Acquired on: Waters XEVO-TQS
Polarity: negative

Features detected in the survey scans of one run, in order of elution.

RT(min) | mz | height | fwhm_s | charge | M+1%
8.70 | 112.680 | 1.2e6 | 16 | - | -
8.73 | 168.331 | 4.5e6 | 12 | - | -
8.73 | 174.991 | 3.8e6 | 16 | - | -
8.73 | 292.753 | 3.6e6 | 18 | - | -
8.73 | 170.189 | 3.3e6 | 16 | - | -
8.73 | 118.636 | 3.0e6 | 12 | - | -
8.73 | 163.336 | 3.0e6 | 22 | - | -
8.73 | 170.125 | 3.0e6 | 16 | - | -
8.73 | 76.880 | 2.9e6 | 8 | - | -
8.73 | 169.996 | 2.7e6 | 20 | - | -
8.73 | 235.186 | 2.6e6 | 16 | - | -
8.73 | 293.265 | 2.6e6 | 10 | - | -
8.73 | 262.529 | 2.4e6 | 22 | - | -
8.73 | 209.060 | 2.3e6 | 65 | - | -
8.73 | 235.058 | 2.2e6 | 77 | - | -
8.73 | 76.816 | 2.2e6 | 16 | - | -
8.73 | 335.078 | 2.0e6 | 49 | - | -
8.73 | 195.292 | 1.6e6 | 24 | - | -
8.73 | 289.103 | 1.5e6 | 16 | - | -
8.73 | 235.122 | 1.5e6 | 24 | - | -
8.73 | 235.378 | 1.5e6 | 22 | - | -
8.73 | 513.395 | 1.4e6 | 37 | - | -
8.73 | 274.376 | 1.4e6 | 22 | - | -
8.73 | 311.194 | 1.4e6 | 12 | - | -
8.73 | 202.784 | 1.2e6 | 16 | - | -
8.73 | 362.291 | 1.2e6 | 27 | - | -
8.73 | 274.824 | 8.1e5 | 27 | - | -
8.77 | 118.764 | 4.7e6 | 10 | - | -
8.77 | 58.370 | 4.2e6 | 10 | - | -
8.77 | 119.084 | 4.0e6 | 12 | - | -
8.77 | 59.395 | 3.7e6 | 12 | - | -
8.77 | 117.035 | 3.3e6 | 14 | - | -
8.77 | 274.183 | 2.2e6 | 35 | - | -
8.77 | 58.242 | 2.1e6 | 10 | - | -
8.77 | 310.618 | 2.0e6 | 18 | - | -
8.77 | 274.247 | 1.7e6 | 18 | - | -
8.77 | 174.287 | 1.7e6 | 12 | - | -
8.77 | 287.310 | 1.6e6 | 29 | - | -
8.77 | 281.291 | 1.3e6 | 20 | - | -
8.77 | 220.202 | 1.2e6 | 16 | - | -
